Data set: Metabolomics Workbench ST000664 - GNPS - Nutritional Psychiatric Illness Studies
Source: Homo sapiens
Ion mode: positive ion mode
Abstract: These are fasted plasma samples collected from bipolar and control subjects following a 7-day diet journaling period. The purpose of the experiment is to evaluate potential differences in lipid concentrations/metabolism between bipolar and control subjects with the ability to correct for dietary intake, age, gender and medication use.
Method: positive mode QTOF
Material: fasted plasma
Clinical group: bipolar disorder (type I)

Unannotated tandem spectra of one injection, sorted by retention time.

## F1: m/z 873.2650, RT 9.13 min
- 59.0626 7
- 184.0747 4
- 195.0323 2
- 777.0568 2
- 813.4885 2
- 813.5199 2
- 815.6810 1
- 837.6843 2
- 856.7036 2
- 873.2681 100

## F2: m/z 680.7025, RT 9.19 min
- 59.0630 9
- 367.3362 5
- 369.3423 9
- 439.2062 7
- 495.2666 22
- 551.3229 21
- 607.3864 30
- 662.6804 6
- 663.4501 100
- 680.6982 48

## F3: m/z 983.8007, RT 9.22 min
- 429.3708 100
- 430.3772 5
- 445.3675 52
- 503.4245 9
- 789.5964 11
- 983.7981 77

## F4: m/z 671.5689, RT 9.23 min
- 341.3065 24
- 342.3095 23
- 369.3420 45
- 370.3417 29
- 635.5989 4
- 636.5961 100
- 654.6083 5

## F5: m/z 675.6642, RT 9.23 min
- 360.3524 48
- 640.6279 100
- 675.6605 14

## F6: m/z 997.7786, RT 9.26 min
- 429.3730 67
- 430.3779 21
- 445.3662 25
- 446.3727 2
- 488.4340 10
- 504.4276 3
- 997.7764 100

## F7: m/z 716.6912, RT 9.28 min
- 59.0629 38
- 716.6873 100

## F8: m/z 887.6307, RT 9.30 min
- 195.0357 100
- 566.4875 19
- 576.5074 15
- 588.4556 14
- 589.4814 14
- 590.4902 21
- 592.5031 10
- 600.5090 12
- 614.4832 28
- 870.7183 46

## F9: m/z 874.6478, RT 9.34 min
- 217.0170 42
- 575.4785 3
- 601.5095 3
- 680.6186 88
- 857.7065 3
- 874.6506 100

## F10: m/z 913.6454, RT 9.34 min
- 195.0366 100
- 575.4992 6
- 589.4888 6
- 591.4966 7
- 592.5121 10
- 614.4888 9
- 640.4990 6
- 878.7342 9
- 896.7408 18
- 913.6433 86

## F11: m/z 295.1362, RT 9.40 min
- 116.9681 50
- 134.9789 6
- 195.0359 89
- 237.0827 100
- 295.1350 4

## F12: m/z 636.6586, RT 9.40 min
- 267.1936 2
- 268.2988 22
- 286.3093 5
- 368.3812 7
- 368.3964 2
- 601.5227 2
- 618.6497 29
- 619.5192 1
- 619.6060 3
- 636.6636 100

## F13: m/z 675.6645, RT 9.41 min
- 360.3512 17
- 640.6255 100
- 675.6619 8

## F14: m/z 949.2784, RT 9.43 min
- 59.0629 6
- 755.6166 15
- 794.6215 2
- 889.6113 2
- 949.2823 100

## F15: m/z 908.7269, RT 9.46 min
- 337.2741 2
- 597.4845 24
- 599.4977 15
- 601.5233 3
- 607.5627 3
- 611.4639 2
- 823.6542 1
- 873.6966 2
- 891.6963 12
- 908.7282 100

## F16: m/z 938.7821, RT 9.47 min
- 575.5008 32
- 577.5118 40
- 591.4901 100
- 593.4577 23
- 639.5002 63
- 651.5350 60
- 665.5099 72
- 880.7221 73
- 903.7316 40
- 921.7417 51

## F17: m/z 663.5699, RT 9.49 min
- 147.1168 4
- 203.1822 3
- 277.2173 14
- 295.2261 36
- 369.3505 100
- 495.2593 4
- 495.2751 4
- 551.3298 4
- 607.3818 8
- 663.5648 78

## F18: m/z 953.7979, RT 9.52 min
- 184.0724 5
- 195.0362 6
- 259.0606 15
- 717.5950 28
- 759.5726 9
- 759.6041 9
- 783.5901 13
- 846.5629 4
- 936.7436 3
- 953.7870 100

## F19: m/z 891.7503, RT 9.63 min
- 546.4586 6
- 577.5115 9
- 578.5197 21
- 591.4941 52
- 592.4991 100
- 603.5319 21
- 604.5352 41
- 617.5085 16
- 618.5151 29
- 874.7500 23

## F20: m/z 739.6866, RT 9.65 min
- 59.0628 5
- 439.3764 26
- 440.3816 37
- 465.3925 36
- 466.3978 55
- 494.4289 5
- 524.4758 6
- 552.5081 8
- 577.5157 26
- 578.5215 100

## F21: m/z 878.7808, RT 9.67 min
- 184.0719 10
- 577.5179 10
- 579.4935 35
- 591.5032 17
- 591.5302 10
- 605.5115 25
- 619.5305 9
- 796.6465 29
- 861.7526 7
- 878.7770 100

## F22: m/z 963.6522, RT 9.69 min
- 217.0147 7
- 649.5330 3
- 652.5268 8
- 703.6614 4
- 769.5813 3
- 769.6324 100
- 903.5477 4
- 963.6577 44

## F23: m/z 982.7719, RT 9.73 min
- 59.0624 4
- 429.3803 4
- 788.6154 15
- 821.6578 4
- 897.6911 10
- 897.7343 7
- 900.6894 5
- 921.7220 4
- 965.7261 5
- 982.7767 100

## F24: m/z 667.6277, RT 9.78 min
- 59.0626 100
- 135.1183 7
- 147.1116 15
- 201.1657 6
- 369.3482 81
- 370.3503 51
- 370.3681 24
- 667.6183 74

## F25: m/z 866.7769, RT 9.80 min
- 521.4542 100
- 545.4526 16
- 547.4684 16
- 593.4532 13
- 593.5070 9
- 595.4678 15
- 599.5015 12
- 621.4836 18
- 623.4988 13
- 849.6946 27

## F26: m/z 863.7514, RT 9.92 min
- 549.4847 11
- 550.4857 23
- 551.4990 9
- 552.5036 15
- 575.4984 10
- 576.5016 24
- 578.5175 21
- 604.5352 19
- 846.7205 12
- 863.7443 100

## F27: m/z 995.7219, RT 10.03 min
- 116.9692 5
- 195.0359 100
- 647.4996 8
- 648.5004 13
- 649.5124 24
- 650.5202 41
- 673.5231 4
- 674.5209 9
- 978.7599 10

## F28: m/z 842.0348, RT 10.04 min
- 184.0729 51
- 521.4454 65
- 523.4536 67
- 569.4589 50
- 575.4964 62
- 601.5189 64
- 603.5339 72
- 783.5652 100
- 784.5897 73
- 811.6702 79

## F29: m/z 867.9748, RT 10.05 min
- 317.2162 18
- 521.4597 19
- 523.4720 100
- 552.5147 36
- 579.5292 33
- 595.4638 33
- 597.5129 19
- 809.5792 24
- 850.7662 22
- 851.7425 25

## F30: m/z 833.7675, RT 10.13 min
- 535.4684 45
- 536.4708 100
- 538.4882 61
- 548.4725 35
- 560.4700 65
- 562.4865 65
- 573.4828 37
- 574.4872 79
- 576.5031 87
- 816.7084 39

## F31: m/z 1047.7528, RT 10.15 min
- 116.9677 4
- 195.0359 100
- 852.7119 5
- 853.7123 17
- 1047.7465 90

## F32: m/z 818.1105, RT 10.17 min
- 518.5300 73
- 521.4526 62
- 523.4662 35
- 545.4537 100
- 547.4794 50
- 551.4951 59
- 573.4941 40
- 577.5024 41
- 760.5760 82
- 800.7784 37

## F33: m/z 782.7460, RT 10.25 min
- 184.0733 15
- 481.4236 10
- 495.4369 22
- 509.4545 100
- 523.4694 72
- 537.4859 80
- 551.4998 14
- 565.5172 18
- 579.5324 4

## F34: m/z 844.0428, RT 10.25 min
- 524.4767 16
- 544.5364 100
- 546.5552 29
- 547.4612 11
- 549.4841 16
- 571.4633 17
- 572.5892 18
- 577.5234 13
- 601.5329 18
- 826.8086 40

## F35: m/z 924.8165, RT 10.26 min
- 429.3719 100
- 576.5041 62
- 577.5071 66
- 601.5133 40
- 602.5204 69
- 603.5237 73
- 625.5080 49
- 626.5182 35
- 627.5223 42
- 907.7603 94

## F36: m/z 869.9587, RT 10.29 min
- 535.4755 57
- 537.4871 68
- 547.4759 24
- 549.4891 80
- 561.4897 78
- 563.4974 50
- 572.5825 27
- 575.5054 100
- 589.5148 42
- 811.5960 28

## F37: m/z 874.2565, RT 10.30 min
- 573.4853 22
- 574.4891 45
- 575.5004 54
- 576.5045 100
- 577.5134 38
- 578.5199 51
- 599.5009 35
- 600.5046 87
- 602.5204 23
- 856.7446 39

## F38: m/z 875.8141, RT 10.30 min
- 575.4939 54
- 576.5015 83
- 577.5093 97
- 578.5140 100
- 579.5230 47
- 580.5262 35
- 600.5049 36
- 601.5080 79
- 602.5133 81
- 858.7515 81

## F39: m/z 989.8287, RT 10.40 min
- 59.0636 5
- 549.4838 4
- 575.5042 4
- 603.5295 3
- 827.7112 3
- 904.7290 5
- 929.7063 75
- 930.7125 11
- 989.8211 100

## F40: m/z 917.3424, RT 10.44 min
- 611.8777 16
- 612.8824 100
- 613.8893 74
- 614.8937 10
- 917.3395 86

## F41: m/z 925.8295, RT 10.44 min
- 577.5186 32
- 578.5214 50
- 603.5337 55
- 604.5371 100
- 624.5044 16
- 625.5167 28
- 626.5211 58
- 628.5352 21
- 652.5370 32
- 908.7759 64

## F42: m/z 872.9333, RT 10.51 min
- 313.2728 6
- 549.4888 6
- 551.5020 32
- 573.4833 44
- 575.5003 100
- 577.5166 42
- 599.5005 87
- 601.5165 26
- 837.7341 6
- 855.7375 37

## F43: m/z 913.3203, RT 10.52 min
- 591.5293 10
- 592.5348 4
- 608.8578 27
- 609.8655 30
- 610.8716 27
- 611.8762 18
- 612.8856 11
- 613.5204 3
- 613.8912 4
- 913.3178 100

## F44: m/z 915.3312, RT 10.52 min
- 59.0630 1
- 609.8638 4
- 610.8702 41
- 611.8774 44
- 612.8827 26
- 613.8868 11
- 614.8917 2
- 915.3300 100

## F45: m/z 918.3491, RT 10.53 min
- 612.8843 19
- 613.8889 100
- 614.8953 18
- 918.3470 90

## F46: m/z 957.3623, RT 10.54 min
- 59.0631 7
- 100.1116 2
- 578.5167 1
- 649.5093 1
- 699.5453 1
- 939.8242 1
- 957.3574 100

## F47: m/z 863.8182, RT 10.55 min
- 563.5015 62
- 564.5046 100
- 566.5200 26
- 576.5056 32
- 577.5169 28
- 578.5201 52
- 589.5173 38
- 590.5206 74
- 603.5319 20
- 604.5359 44

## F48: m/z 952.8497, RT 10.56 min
- 577.5161 19
- 603.5324 58
- 604.5347 13
- 605.5385 15
- 606.5488 10
- 607.5536 12
- 653.5475 100
- 655.5607 16
- 679.5629 28
- 935.8005 71

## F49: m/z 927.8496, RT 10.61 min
- 578.5211 29
- 603.5319 29
- 604.5364 47
- 605.5499 55
- 606.5533 100
- 626.5219 39
- 627.5349 36
- 628.5375 73
- 654.5525 34
- 910.7923 73

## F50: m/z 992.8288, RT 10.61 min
- 116.1090 10
- 134.0729 9
- 134.1177 6
- 577.5186 10
- 578.5226 17
- 603.5341 8
- 907.7679 39
- 932.7297 100
- 932.7717 8
- 933.6993 15

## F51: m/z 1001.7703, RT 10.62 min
- 116.9665 4
- 195.0356 94
- 577.5108 4
- 603.5327 4
- 881.7236 10
- 920.5757 5
- 941.7704 25
- 984.7468 7
- 984.8262 5
- 1001.7678 100

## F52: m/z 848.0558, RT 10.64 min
- 523.4670 15
- 549.4789 44
- 550.4965 31
- 551.5017 100
- 574.4985 12
- 574.5813 12
- 575.5009 42
- 579.5260 16
- 602.5345 11
- 830.8491 21

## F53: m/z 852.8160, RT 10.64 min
- 550.4882 6
- 551.4987 25
- 552.5045 59
- 553.5075 58
- 577.5168 27
- 578.5201 90
- 579.5231 100
- 581.5368 3
- 607.5551 4
- 835.7650 3

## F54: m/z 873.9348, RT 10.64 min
- 551.5033 22
- 574.4982 39
- 575.4965 45
- 576.5035 85
- 577.5189 27
- 578.5249 41
- 600.5040 97
- 601.5242 29
- 855.7351 100
- 856.7542 30

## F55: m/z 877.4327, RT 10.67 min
- 265.2527 4
- 575.5027 11
- 576.5060 10
- 577.5159 100
- 578.5196 63
- 579.5319 9
- 580.5354 8
- 603.5319 78
- 604.5360 54
- 860.7761 6

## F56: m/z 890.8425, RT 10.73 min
- 577.5167 19
- 589.5166 10
- 591.5313 100
- 593.5455 5
- 603.5320 65
- 605.5476 7
- 617.5478 23
- 873.7849 5

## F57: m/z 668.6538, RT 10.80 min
- 369.3509 39
- 370.3550 100
- 371.3583 70

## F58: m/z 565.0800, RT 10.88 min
- 195.0360 21
- 310.9975 4
- 329.0058 12
- 371.0548 100
- 565.0826 9

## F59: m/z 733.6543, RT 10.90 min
- 59.0628 31
- 161.1331 2
- 184.0750 10
- 185.0812 2
- 195.0383 2
- 369.3355 2
- 369.3575 14
- 383.3702 2
- 412.4213 2
- 733.6559 100

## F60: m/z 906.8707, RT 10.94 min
- 577.5165 29
- 578.5208 8
- 579.5236 7
- 603.5341 13
- 604.5369 49
- 605.5417 76
- 606.5518 73
- 607.5571 100
- 632.5682 8
- 633.5779 32
